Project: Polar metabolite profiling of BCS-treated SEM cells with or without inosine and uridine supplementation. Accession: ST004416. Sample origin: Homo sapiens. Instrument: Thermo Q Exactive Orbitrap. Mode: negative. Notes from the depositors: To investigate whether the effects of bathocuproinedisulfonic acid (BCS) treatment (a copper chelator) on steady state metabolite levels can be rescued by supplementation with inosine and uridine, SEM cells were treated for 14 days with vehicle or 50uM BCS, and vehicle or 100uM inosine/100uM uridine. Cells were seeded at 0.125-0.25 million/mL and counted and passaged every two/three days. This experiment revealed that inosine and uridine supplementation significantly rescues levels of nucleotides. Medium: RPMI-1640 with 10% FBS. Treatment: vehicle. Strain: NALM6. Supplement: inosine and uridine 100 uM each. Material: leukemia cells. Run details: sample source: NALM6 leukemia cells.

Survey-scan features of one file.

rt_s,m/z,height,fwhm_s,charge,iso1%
690,199.008,2.8e5,42,-,-
690,526.911,1.6e5,19,-,-
690,191.092,9.7e4,14,-,-
690,388.966,8.6e4,14,-,-
690,233.155,7.3e4,17,-,-
690,213.002,7.0e4,13,-,-
690,374.987,5.8e4,7,-,-
690,213.989,5.3e4,6,-,-
690,306.997,4.5e4,13,-,-
691,339.992,1.3e5,25,-,-
691,537.053,1.3e5,28,-,-
691,321.001,9.0e4,32,-,-
691,271.046,8.1e4,13,-,-
691,291.008,7.9e4,29,-,-
691,90.971,7.6e4,33,-,-
691,215.020,6.9e4,18,-,-
691,295.995,6.9e4,17,-,-
691,136.005,6.3e4,18,-,-
691,259.022,6.1e4,9,-,-
692,364.041,9.7e5,27,-,-
692,124.000,9.0e5,27,-,-
692,437.924,1.2e5,15,-,-
692,371.975,1.2e5,21,-,-
692,378.048,1.0e5,11,-,-
692,277.020,1.0e5,19,-,-
692,360.971,8.7e4,18,-,-
692,362.052,7.7e4,11,-,-
692,461.074,7.6e4,7,-,-
692,130.089,5.9e4,33,-,-
692,291.053,5.7e4,18,-,-
692,139.016,4.9e4,12,-,-
694,337.058,2.0e5,19,-,-
694,396.970,1.7e5,7,-,-
694,336.327,8.5e4,20,-,-
694,301.531,7.8e4,6,-,-
694,261.061,7.7e4,27,-,-
694,201.982,4.3e4,6,-,-
695,338.989,1.7e6,25,-,-
695,422.026,7.9e5,5,-,-
695,604.070,3.0e5,15,1,21
695,321.046,2.6e5,22,-,-
695,389.017,1.9e5,5,-,-
695,312.172,7.5e4,46,-,-
695,259.977,7.0e4,15,-,-
695,175.088,5.5e4,12,-,-
695,365.073,5.4e4,9,-,-
696,217.977,1.4e5,18,-,-
696,119.036,6.6e4,28,-,-
696,479.068,6.1e4,17,-,-
697,362.041,1.8e6,28,-,-
697,277.056,3.0e5,21,-,-
697,157.015,1.6e5,78,-,-
697,273.025,8.5e4,42,-,-
697,274.003,4.7e4,11,-,-
698,201.041,3.8e5,17,-,-
698,175.019,9.0e4,9,-,-
698,395.083,6.8e4,11,-,-
698,143.036,6.3e4,9,-,-
698,115.078,5.1e4,7,-,-
699,106.997,9.7e5,19,-,-
699,345.980,1.5e5,12,-,-
699,368.966,8.3e4,21,-,-
699,171.031,6.3e4,7,-,-
699,213.977,4.4e4,8,-,-
701,421.062,7.3e5,18,-,-
701,453.089,2.9e5,75,-,-
701,189.005,1.7e5,15,-,-
701,205.036,9.7e4,13,-,-
701,143.073,8.7e4,47,-,-
701,558.100,6.5e4,7,-,-
702,151.995,5.8e5,6,-,-
702,85.029,4.8e5,5,-,-
702,365.043,1.6e5,18,-,-
702,246.002,1.3e5,12,-,-
702,168.992,1.2e5,28,-,-
702,252.469,1.1e5,7,-,-
702,284.267,7.5e4,17,-,-
703,344.977,1.5e6,15,-,-
703,247.010,1.4e6,15,1,13
703,503.945,6.1e5,18,1,29
703,359.026,4.5e5,20,-,-
703,482.979,3.1e5,15,-,-
703,297.083,1.7e5,9,-,-
703,274.057,1.4e5,12,-,-
703,175.034,1.4e5,19,-,-
703,318.047,1.2e5,7,-,-
703,182.994,1.1e5,7,-,-
703,346.973,1.1e5,8,-,-
703,185.113,9.5e4,35,-,-
704,337.041,1.6e6,14,-,-
704,485.021,4.0e5,11,-,-
704,402.011,2.6e5,16,-,-
704,456.993,8.9e4,13,-,-
704,562.003,8.1e4,6,-,-
704,521.956,8.1e4,8,-,-
704,219.015,7.0e4,12,-,-
704,134.026,5.0e4,8,-,-
705,251.470,1.3e6,18,2,20
705,484.025,2.0e5,9,-,-
705,189.022,1.6e5,20,-,-
705,385.062,1.4e5,12,-,-
707,128.037,1.5e6,68,-,-
707,483.981,1.4e5,11,-,-
707,563.001,1.2e5,9,-,-
707,148.995,1.1e5,18,-,-
708,87.009,8.8e5,26,-,-
708,559.096,3.9e5,12,-,-
708,338.045,2.5e5,19,-,-
708,153.990,1.6e5,9,-,-
709,73.029,2.5e5,20,-,-
709,71.014,2.3e5,40,-,-
709,305.052,1.8e5,21,-,-
710,127.005,1.2e6,52,-,-
710,198.016,4.3e5,8,-,-
710,263.041,2.7e5,25,-,-
710,137.037,1.6e5,25,-,-
711,99.009,7.8e5,15,-,-
711,138.987,6.8e5,26,-,-
711,107.992,4.5e5,20,-,-
711,83.014,3.7e5,24,-,-
711,123.995,3.1e5,12,-,-
711,291.036,2.9e5,20,-,-
711,96.004,2.6e5,20,-,-
711,110.001,2.5e5,16,-,-
711,459.905,2.2e5,28,-,-
711,161.037,1.8e5,12,-,-
711,373.022,1.8e5,14,-,-
711,201.982,1.7e5,13,-,-
711,357.027,1.6e5,16,-,-
711,78.959,1.5e5,26,-,-
711,350.975,1.5e5,19,-,-
711,87.007,1.4e5,18,-,-
711,124.988,1.3e5,9,-,-
712,85.029,1.4e6,18,-,-
712,319.031,1.1e6,20,-,-
712,168.985,1.1e6,24,-,-
712,124.995,8.0e5,16,-,-
712,154.967,6.9e5,16,-,-
712,154.998,6.8e5,16,-,-
712,460.900,6.6e5,31,-,-
712,139.995,5.5e5,21,-,-
712,345.027,2.3e5,9,-,-
712,233.031,1.7e5,8,-,-
712,568.982,1.5e5,9,-,-
712,82.996,1.3e5,15,-,-
714,136.995,1.2e6,21,-,-
714,219.969,7.2e5,22,-,-
714,167.990,5.9e5,21,-,-
714,125.008,4.7e5,22,-,-
714,349.041,2.9e5,14,-,-
714,288.036,2.5e5,15,-,-
714,155.005,2.2e5,9,-,-
714,154.982,1.7e5,31,-,-
714,321.001,1.6e5,13,-,-
714,177.005,1.3e5,11,-,-
715,198.062,1.1e6,13,-,-
715,267.072,3.2e5,15,-,-
715,164.019,1.6e5,13,-,-
716,407.027,1.0e6,6,-,-
716,135.988,8.9e5,20,-,-
716,197.972,7.9e5,18,-,-
716,379.032,7.8e5,7,-,-
716,98.490,4.6e5,12,-,-
716,153.987,2.7e5,14,-,-
716,420.046,2.5e5,8,-,-
716,153.946,1.8e5,19,-,-
716,125.000,1.6e5,18,-,-
716,197.692,1.5e5,16,-,-
717,339.057,1.1e6,19,1,13
717,109.008,2.5e5,12,-,-
717,200.981,1.5e5,9,-,-
718,197.975,1.3e6,20,-,-
718,99.009,7.7e5,14,-,-
718,154.003,6.2e5,16,-,-
718,421.043,5.1e5,16,-,-
718,259.046,5.0e5,18,-,-
718,197.910,4.9e5,6,-,-
718,126.987,2.0e5,20,-,-
718,124.004,1.8e5,9,-,-
718,242.013,1.4e5,18,-,-
718,86.025,1.1e5,69,-,-
719,138.021,1.1e6,228,-,-
719,197.969,6.6e5,20,-,-
719,153.993,4.6e5,15,-,-
719,418.962,4.3e5,14,-,-
719,257.030,2.3e5,24,-,-
719,123.996,1.9e5,11,-,-
719,233.030,1.6e5,12,-,-
719,378.048,1.5e5,13,-,-
721,461.057,7.4e5,17,1,28
721,502.877,2.7e5,7,-,-
721,449.057,2.1e5,21,-,-
721,504.877,2.0e5,7,-,-
721,297.912,1.5e5,21,-,-
721,98.956,8.5e4,31,-,-
722,383.046,3.3e5,24,-,-
722,303.036,2.0e5,26,-,-
722,317.936,1.6e5,25,-,-
722,259.961,1.5e5,9,-,-
723,479.068,1.9e5,43,-,-
723,273.025,1.7e5,17,-,-
723,131.000,1.3e5,12,-,-
723,203.020,1.2e5,9,-,-
723,402.011,1.2e5,14,-,-
724,80.965,8.4e5,34,-,-
724,291.036,2.4e5,22,-,-
724,307.030,2.1e5,22,-,-
724,335.062,1.0e5,7,-,-
725,407.027,1.6e6,5,-,-
725,458.902,1.5e6,33,-,-
725,207.015,1.1e6,5,-,-
725,425.038,9.0e5,7,-,-
725,379.032,7.8e5,5,-,-
725,364.991,6.8e5,5,-,-
725,397.964,3.0e5,304,-,-
725,396.971,2.8e5,21,-,-
725,259.984,2.3e5,30,-,-
725,297.883,2.0e5,60,-,-
725,308.981,2.0e5,12,-,-
725,258.985,1.9e5,9,-,-
725,263.041,1.5e5,9,-,-
725,426.022,1.5e5,7,-,-
725,477.069,1.4e5,9,-,-
725,161.037,1.4e5,9,-,-
725,461.903,1.4e5,11,-,-
725,408.059,1.3e5,9,-,-
725,236.998,1.2e5,17,-,-
725,156.031,1.1e5,11,-,-
725,139.024,1.0e5,13,-,-
725,392.036,1.0e5,6,-,-
725,265.020,1.0e5,11,-,-
725,201.982,9.7e4,5,-,-
727,76.970,4.2e5,291,-,-
727,88.040,1.4e5,46,-,-
727,286.919,1.4e5,7,-,-
727,233.155,8.1e4,27,-,-
728,205.160,1.2e5,77,-,-
728,297.083,8.6e4,15,-,-
729,181.015,8.5e4,32,-,-
729,513.957,7.1e4,18,-,-
730,117.021,5.8e5,7,-,-
730,172.026,5.3e5,32,-,-
730,261.025,4.4e5,20,-,-
730,153.021,1.1e5,52,-,-
730,305.051,9.4e4,45,-,-
730,235.984,7.0e4,30,-,-
730,162.021,5.9e4,20,-,-
730,100.004,4.8e4,23,-,-
731,99.009,6.6e5,7,-,-
731,474.897,1.7e5,24,-,-
731,385.062,1.6e5,11,-,-
731,134.995,1.5e5,23,-,-
731,391.052,1.0e5,18,-,-
731,138.972,7.4e4,6,-,-
731,187.099,6.0e4,26,-,-
731,365.975,6.0e4,39,-,-
731,130.016,4.1e4,12,-,-
732,426.057,4.5e5,38,-,-
732,341.073,2.6e5,20,-,-
732,539.069,2.1e5,20,-,-
732,277.056,1.5e5,48,-,-
732,431.047,1.1e5,21,-,-
732,163.075,1.1e5,20,-,-
732,340.204,9.3e4,6,-,-
732,437.057,8.4e4,11,-,-
732,157.088,6.9e4,29,-,-
732,351.057,6.0e4,9,-,-
732,288.917,6.0e4,19,-,-
734,80.965,8.2e5,20,-,-
734,235.046,8.0e4,23,-,-
734,359.025,6.1e4,14,-,-
734,171.104,5.9e4,27,-,-
735,112.990,3.8e5,99,-,-
735,158.995,1.5e5,11,-,-
735,467.048,1.1e5,27,-,-
735,476.895,9.9e4,23,-,-
735,116.980,7.2e4,14,-,-
735,381.985,6.7e4,6,-,-
735,154.063,6.6e4,17,-,-
735,407.083,5.6e4,18,-,-
735,315.036,4.5e4,10,-,-
735,377.036,4.4e4,13,-,-
735,531.027,3.9e4,7,-,-
735,166.052,3.7e4,24,-,-
736,87.009,7.4e5,33,-,-
736,516.965,2.5e5,29,-,-
736,323.062,1.1e5,19,-,-
736,263.475,7.2e4,15,-,-
736,193.036,5.7e4,11,-,-
736,533.077,5.7e4,17,-,-
736,152.982,5.6e4,8,-,-
736,261.061,4.8e4,88,-,-
736,213.079,4.2e4,26,-,-
737,512.955,2.7e5,30,-,-
737,197.959,6.6e4,31,-,-
737,135.021,5.2e4,6,-,-
738,293.015,1.3e5,20,-,-
738,146.995,7.9e4,17,-,-
740,316.998,3.7e4,11,-,-
741,579.028,1.7e5,14,-,-
741,213.993,5.1e4,8,-,-
741,113.001,4.6e4,13,-,-
741,221.155,4.2e4,10,-,-
742,215.020,4.1e4,17,-,-
743,451.073,2.7e5,39,1,24
743,315.995,2.0e5,24,-,-
743,141.021,1.7e5,66,-,-
743,515.088,1.6e5,30,-,-
743,381.031,1.1e5,18,-,-
743,379.006,1.0e5,51,-,-
743,427.940,9.6e4,50,-,-
743,365.994,5.6e4,8,-,-
743,268.046,5.5e4,24,-,-
743,546.953,4.8e4,19,-,-
743,188.940,3.4e4,11,-,-
744,361.041,1.7e6,15,-,-
744,96.960,1.1e6,43,-,-
744,353.036,1.0e5,15,-,-
744,387.057,9.9e4,20,-,-
744,309.046,8.0e4,32,-,-
744,495.079,7.1e4,32,-,-
744,317.052,6.2e4,41,-,-
744,336.327,5.2e4,19,-,-
744,505.064,4.8e4,19,-,-
744,371.026,4.8e4,35,-,-
744,379.052,4.7e4,20,-,-
744,198.016,4.5e4,30,-,-
744,265.056,4.1e4,11,-,-
744,124.005,3.9e4,67,-,-
746,321.046,2.8e5,18,-,-
746,210.041,5.6e4,76,-,-
746,463.986,5.5e4,11,-,-
746,82.961,4.4e4,19,-,-
746,143.036,4.3e4,8,-,-
746,288.949,4.0e4,18,-,-
746,300.036,3.7e4,14,-,-
747,99.009,6.5e5,17,-,-
747,428.933,8.2e4,48,-,-
747,94.030,5.1e4,43,-,-
747,96.985,4.4e4,18,-,-
747,340.204,3.7e4,10,-,-
748,521.983,1.7e6,21,1,11
748,543.951,1.0e6,20,1,24
748,271.473,3.8e5,24,2,28
748,345.058,2.5e5,13,-,-
748,477.069,1.1e5,15,-,-
748,78.959,9.7e4,33,-,-
748,565.934,8.8e4,26,-,-
748,138.003,5.5e4,6,-,-
748,524.983,4.8e4,14,-,-
748,272.472,4.8e4,17,-,-
748,497.078,4.5e4,12,-,-
748,469.083,4.1e4,7,-,-
748,152.013,4.0e4,11,-,-
749,175.018,6.9e4,35,-,-
749,85.004,5.4e4,43,-,-
749,186.042,5.3e4,41,-,-
749,585.076,5.2e4,24,-,-
749,277.020,4.8e4,13,-,-
749,135.972,4.6e4,27,-,-
749,393.068,4.2e4,15,-,-
750,128.037,1.3e6,25,-,-
750,349.041,1.0e6,19,1,14
750,390.036,1.8e5,27,-,-
750,356.026,1.7e5,18,-,-
750,442.017,1.1e5,24,-,-
750,411.048,7.0e4,33,-,-
750,175.033,6.4e4,19,-,-
750,194.047,3.9e4,13,-,-
751,408.059,5.6e4,27,-,-
751,184.962,5.3e4,37,-,-
751,541.085,5.1e4,25,-,-
751,334.998,4.8e4,73,-,-
751,395.046,4.5e4,8,-,-
751,182.994,4.5e4,21,-,-
751,186.005,4.0e4,8,-,-
753,503.981,5.6e5,30,-,-
753,426.937,5.0e5,58,-,-
753,392.036,9.9e4,23,-,-
753,449.038,9.1e4,24,-,-
753,240.053,6.3e4,25,-,-
753,162.961,5.5e4,37,-,-
753,509.059,5.2e4,27,-,-
753,267.036,4.1e4,17,-,-
753,174.938,3.9e4,7,-,-
754,159.031,3.5e5,17,-,-
754,169.015,3.3e5,24,-,-
754,258.025,1.1e5,18,-,-
754,493.064,8.3e4,23,-,-
754,92.027,5.8e4,11,-,-
754,371.975,5.0e4,10,-,-
754,439.073,5.0e4,12,-,-
754,315.036,4.3e4,11,-,-
754,516.092,4.0e4,8,-,-
755,289.020,6.0e5,19,1,11
755,231.015,3.7e5,18,-,-
755,295.885,2.0e5,50,-,-
755,341.015,8.7e4,19,-,-
755,138.969,8.5e4,47,-,-
756,245.030,4.5e5,17,1,12
